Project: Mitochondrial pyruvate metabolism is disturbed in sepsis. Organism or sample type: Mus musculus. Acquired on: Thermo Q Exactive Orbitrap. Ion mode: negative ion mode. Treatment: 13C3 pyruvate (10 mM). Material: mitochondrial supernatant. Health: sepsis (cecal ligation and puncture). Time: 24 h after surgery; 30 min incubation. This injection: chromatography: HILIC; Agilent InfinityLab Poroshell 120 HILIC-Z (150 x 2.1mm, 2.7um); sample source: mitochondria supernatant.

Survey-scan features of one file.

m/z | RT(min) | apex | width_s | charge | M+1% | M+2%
212.070 | 30.84 | 5.6e5 | 25 | - | - | -
479.348 | 30.84 | 3.8e5 | 36 | - | - | -
384.321 | 30.85 | 8.1e5 | 18 | - | - | -
412.269 | 30.85 | 3.4e5 | 22 | - | - | -
411.358 | 30.85 | 3.4e5 | 25 | - | - | -
519.380 | 30.85 | 3.3e5 | 18 | - | - | -
444.343 | 30.86 | 1.6e6 | 16 | - | - | -
283.274 | 30.87 | 5.2e5 | 13 | - | - | -
405.303 | 30.90 | 7.2e6 | 328 | - | - | -
469.383 | 30.90 | 3.7e5 | 28 | - | - | -
471.380 | 30.91 | 7.6e5 | 24 | - | - | -
225.197 | 30.91 | 5.1e5 | 16 | - | - | -
373.305 | 30.91 | 4.3e5 | 49 | - | - | -
341.315 | 30.91 | 4.0e5 | 17 | - | - | -
253.216 | 30.92 | 5.1e6 | 13 | 1 | 18 | -
212.070 | 30.93 | 5.7e5 | 77 | - | - | -
486.427 | 30.93 | 4.0e5 | 35 | - | - | -
439.353 | 30.93 | 3.6e5 | 29 | - | - | -
442.364 | 30.94 | 5.7e5 | 13 | - | - | -
448.317 | 30.95 | 7.7e5 | 14 | 1 | 28 | -
429.332 | 30.96 | 4.5e5 | 33 | - | - | -
455.348 | 30.97 | 9.2e5 | 18 | 1 | 34 | -
388.295 | 30.97 | 6.2e5 | 13 | 1 | 33 | -
481.400 | 30.97 | 5.8e5 | 14 | - | - | -
312.253 | 30.97 | 4.8e5 | 28 | - | - | -
384.177 | 30.98 | 4.8e5 | 82 | - | - | -
414.285 | 30.98 | 3.5e5 | 17 | - | - | -
372.274 | 30.98 | 3.5e5 | 26 | - | - | -
401.337 | 30.99 | 1.7e6 | 20 | 1 | 27 | -
314.268 | 30.99 | 7.7e5 | 12 | - | - | -
397.306 | 31.00 | 1.3e6 | 16 | - | - | -
469.400 | 31.01 | 3.9e5 | 13 | - | - | -
383.173 | 31.03 | 4.7e6 | 128 | 1 | 10 | 11
323.269 | 31.03 | 3.8e5 | 24 | - | - | -
317.210 | 31.03 | 3.7e5 | 20 | - | - | -
323.152 | 31.04 | 1.1e6 | 73 | - | - | -
398.309 | 31.04 | 3.2e5 | 18 | - | - | -
327.231 | 31.08 | 5.3e5 | 13 | - | - | -
376.320 | 31.11 | 7.8e5 | 16 | - | - | -
125.097 | 31.13 | 5.9e5 | 14 | - | - | -
254.248 | 31.14 | 3.7e6 | 12 | 1 | 16 | -
476.277 | 31.14 | 6.9e5 | 24 | - | - | -
399.358 | 31.15 | 3.9e5 | 18 | - | - | -
819.515 | 31.17 | 6.1e6 | 44 | 1 | 49 | 15
241.217 | 31.17 | 4.1e6 | 13 | - | - | -
556.386 | 31.18 | 1.1e6 | 13 | 1 | 35 | -
528.474 | 31.18 | 1.1e6 | 32 | 1 | 31 | -
455.421 | 31.18 | 5.8e5 | 37 | - | - | -
440.320 | 31.19 | 3.5e5 | 16 | - | - | -
497.395 | 31.19 | 3.2e5 | 20 | - | - | -
454.353 | 31.21 | 6.1e5 | 14 | 1 | 27 | -
439.317 | 31.22 | 1.4e6 | 17 | - | - | -
242.220 | 31.22 | 6.5e5 | 14 | - | - | -
564.475 | 31.22 | 4.3e5 | 29 | - | - | -
436.353 | 31.22 | 3.3e5 | 12 | - | - | -
814.558 | 31.23 | 1.4e6 | 282 | - | - | -
447.343 | 31.24 | 5.0e5 | 14 | - | - | -
303.231 | 31.26 | 8.7e5 | 13 | - | - | -
269.259 | 31.26 | 7.0e5 | 13 | - | - | -
357.310 | 31.28 | 3.6e5 | 21 | - | - | -
445.364 | 31.29 | 4.1e5 | 24 | - | - | -
341.279 | 31.30 | 7.7e5 | 13 | 1 | 24 | -
472.375 | 31.30 | 4.1e5 | 26 | - | - | -
432.384 | 31.30 | 3.4e5 | 32 | - | - | -
327.300 | 31.31 | 6.4e5 | 18 | - | - | -
425.337 | 31.32 | 2.5e6 | 13 | 1 | 25 | -
493.364 | 31.32 | 1.2e6 | 12 | 1 | 30 | -
443.348 | 31.32 | 9.0e5 | 60 | - | - | -
387.321 | 31.33 | 6.2e6 | 17 | 1 | 26 | -
267.243 | 31.33 | 2.3e6 | 17 | 1 | 19 | -
339.299 | 31.33 | 2.3e6 | 13 | 1 | 20 | -
795.516 | 31.33 | 1.6e6 | 45 | - | - | -
557.437 | 31.33 | 3.5e5 | 18 | - | - | -
279.232 | 31.34 | 1.1e7 | 13 | 1 | 19 | 2
170.118 | 31.34 | 3.2e6 | 16 | 1 | 11 | -
337.284 | 31.34 | 2.7e6 | 25 | 1 | 21 | -
468.352 | 31.34 | 3.5e5 | 26 | - | - | -
411.321 | 31.36 | 7.7e5 | 18 | - | - | -
556.433 | 31.38 | 1.2e6 | 15 | - | - | -
815.561 | 31.38 | 7.4e5 | 267 | - | - | -
467.348 | 31.39 | 1.1e6 | 51 | - | - | -
796.519 | 31.39 | 7.7e5 | 49 | - | - | -
532.388 | 31.40 | 6.2e5 | 17 | - | - | -
628.363 | 31.40 | 3.5e5 | 18 | - | - | -
408.310 | 31.40 | 3.4e5 | 15 | - | - | -
462.333 | 31.42 | 9.0e5 | 12 | 1 | 27 | -
402.311 | 31.42 | 7.4e5 | 12 | - | - | -
469.437 | 31.44 | 6.2e5 | 13 | - | - | -
311.294 | 31.45 | 1.3e6 | 31 | - | - | -
369.274 | 31.45 | 7.4e5 | 17 | - | - | -
583.381 | 31.45 | 6.0e5 | 75 | - | - | -
772.520 | 31.48 | 3.2e6 | 44 | - | - | -
326.268 | 31.51 | 2.8e6 | 18 | 1 | 23 | -
430.364 | 31.51 | 6.1e5 | 15 | 1 | 27 | -
504.393 | 31.51 | 3.3e5 | 17 | - | - | -
403.316 | 31.51 | 3.1e5 | 24 | - | - | -
540.401 | 31.52 | 3.4e5 | 25 | - | - | -
457.363 | 31.53 | 3.1e6 | 54 | - | - | -
386.289 | 31.54 | 2.0e6 | 17 | 1 | 22 | -
433.319 | 31.54 | 5.7e5 | 26 | - | - | -
469.364 | 31.55 | 2.3e6 | 24 | 1 | 28 | -
312.297 | 31.56 | 3.4e5 | 29 | - | - | -
283.238 | 31.57 | 8.5e5 | 16 | - | - | -
414.313 | 31.59 | 8.5e5 | 14 | - | - | -
525.427 | 31.60 | 3.2e5 | 22 | - | - | -
378.336 | 31.61 | 6.2e6 | 15 | 1 | 25 | -
267.232 | 31.61 | 3.5e5 | 16 | - | - | -
424.342 | 31.62 | 1.8e6 | 16 | - | - | -
773.522 | 31.62 | 9.2e5 | 42 | - | - | -
578.490 | 31.62 | 5.0e5 | 43 | 1 | 41 | -
388.305 | 31.62 | 3.7e5 | 15 | - | - | -
582.378 | 31.63 | 1.9e6 | 81 | - | - | -
354.310 | 31.63 | 4.1e5 | 17 | - | - | -
509.360 | 31.63 | 4.0e5 | 14 | - | - | -
425.345 | 31.65 | 4.5e5 | 16 | - | - | -
459.379 | 31.66 | 1.1e6 | 26 | - | - | -
458.367 | 31.66 | 8.8e5 | 52 | - | - | -
414.332 | 31.66 | 7.2e5 | 14 | - | - | -
427.317 | 31.66 | 3.2e5 | 16 | - | - | -
470.396 | 31.67 | 4.1e5 | 16 | - | - | -
220.206 | 31.68 | 4.1e5 | 11 | - | - | -
455.384 | 31.69 | 7.2e6 | 14 | 1 | 27 | 5
256.235 | 31.70 | 1.0e7 | 3 | 1 | 7 | -
695.311 | 31.70 | 1.7e6 | 11 | 1 | 38 | -
238.217 | 31.70 | 6.0e5 | 16 | - | - | -
431.340 | 31.70 | 3.9e5 | 17 | - | - | -
413.289 | 31.70 | 3.3e5 | 14 | - | - | -
482.404 | 31.71 | 3.4e5 | 15 | - | - | -
500.406 | 31.73 | 3.5e5 | 55 | - | - | -
771.516 | 31.74 | 6.8e6 | 45 | - | - | -
393.347 | 31.74 | 2.6e6 | 25 | 1 | 25 | -
509.432 | 31.75 | 4.1e5 | 29 | - | - | -
447.343 | 31.75 | 3.5e5 | 18 | - | - | -
869.530 | 31.75 | 3.4e5 | 37 | 1 | 52 | -
635.581 | 31.76 | 3.7e5 | 8 | - | - | -
651.604 | 31.76 | 3.5e5 | 10 | - | - | -
511.473 | 31.77 | 1.4e6 | 11 | 1 | 40 | -
634.577 | 31.77 | 5.6e5 | 10 | - | - | -
413.373 | 31.77 | 4.5e5 | 32 | - | - | -
314.268 | 31.77 | 4.1e5 | 22 | - | - | -
601.523 | 31.78 | 3.9e5 | 13 | - | - | -
315.252 | 31.79 | 6.2e5 | 13 | - | - | -
483.416 | 31.79 | 3.5e5 | 18 | - | - | -
301.237 | 31.80 | 4.9e5 | 14 | - | - | -
355.294 | 31.81 | 4.6e6 | 14 | - | - | -
113.024 | 31.81 | 1.2e6 | 3 | - | - | -
587.508 | 31.81 | 8.1e5 | 14 | 1 | 43 | -
102.932 | 31.81 | 3.3e5 | 154 | - | - | -
748.520 | 31.82 | 9.9e5 | 43 | - | - | -
445.319 | 31.82 | 3.8e5 | 13 | - | - | -
1036.787 | 31.83 | 3.4e5 | 13 | 1 | 64 | -
255.240 | 31.84 | 1.1e6 | 5 | - | - | -
866.578 | 31.84 | 9.0e5 | 209 | 1 | 19 | -
354.263 | 31.84 | 5.0e5 | 16 | - | - | -
255.242 | 31.84 | 4.5e5 | 10 | - | - | -
398.290 | 31.84 | 3.6e5 | 17 | - | - | -
356.298 | 31.85 | 9.0e5 | 15 | - | - | -
147.030 | 31.85 | 3.6e5 | 2 | - | - | -
414.357 | 31.85 | 3.2e5 | 12 | - | - | -
455.421 | 31.87 | 8.7e5 | 20 | 1 | 34 | -
440.348 | 31.87 | 4.3e5 | 15 | - | - | -
1012.788 | 31.88 | 4.5e5 | 13 | - | - | -
487.394 | 31.88 | 3.4e5 | 16 | - | - | -
583.352 | 31.89 | 5.4e5 | 240 | - | - | -
426.369 | 31.89 | 3.6e5 | 21 | - | - | -
147.030 | 31.90 | 3.6e5 | 2 | - | - | -
113.024 | 31.91 | 1.3e6 | 7 | - | - | -
747.516 | 31.92 | 2.4e6 | 43 | - | - | -
822.535 | 31.92 | 1.0e6 | 31 | 1 | 31 | -
845.531 | 31.92 | 6.7e5 | 27 | 1 | 56 | -
100.934 | 31.93 | 1.1e7 | 358 | - | - | -
346.284 | 31.93 | 4.5e5 | 234 | - | - | -
764.547 | 31.93 | 3.9e5 | 29 | - | - | -
425.337 | 31.94 | 1.3e6 | 17 | 1 | 25 | -
486.390 | 31.94 | 1.1e6 | 20 | - | - | -
396.310 | 31.94 | 3.7e5 | 18 | - | - | -
821.531 | 31.95 | 2.0e6 | 32 | - | - | -
167.071 | 31.96 | 3.3e5 | 18 | - | - | -
113.024 | 31.97 | 1.2e6 | 6 | - | - | -
434.327 | 31.97 | 3.2e5 | 15 | - | - | -
439.317 | 31.98 | 1.8e6 | 13 | 1 | 23 | -
326.268 | 31.98 | 1.2e6 | 14 | 1 | 21 | -
337.309 | 31.98 | 7.0e5 | 26 | 1 | 31 | -
328.284 | 31.99 | 4.8e5 | 13 | - | - | -
133.923 | 31.99 | 3.4e5 | 140 | - | - | -
602.482 | 32.00 | 6.8e5 | 29 | - | - | -
481.400 | 32.01 | 1.2e6 | 17 | - | - | -
558.401 | 32.01 | 4.5e5 | 14 | - | - | -
473.359 | 32.03 | 8.6e5 | 16 | - | - | -
439.353 | 32.03 | 3.4e5 | 28 | - | - | -
452.337 | 32.04 | 3.5e5 | 16 | - | - | -
441.369 | 32.05 | 1.5e6 | 18 | - | - | -
381.347 | 32.05 | 1.3e6 | 16 | - | - | -
532.385 | 32.06 | 5.1e5 | 16 | 1 | 28 | -
482.404 | 32.06 | 3.9e5 | 16 | - | - | -
492.380 | 32.06 | 3.4e5 | 18 | - | - | -
365.341 | 32.07 | 6.0e5 | 39 | 1 | 29 | -
468.416 | 32.07 | 4.6e5 | 67 | - | - | -
528.438 | 32.07 | 4.2e5 | 69 | - | - | -
442.372 | 32.08 | 3.8e5 | 17 | - | - | -
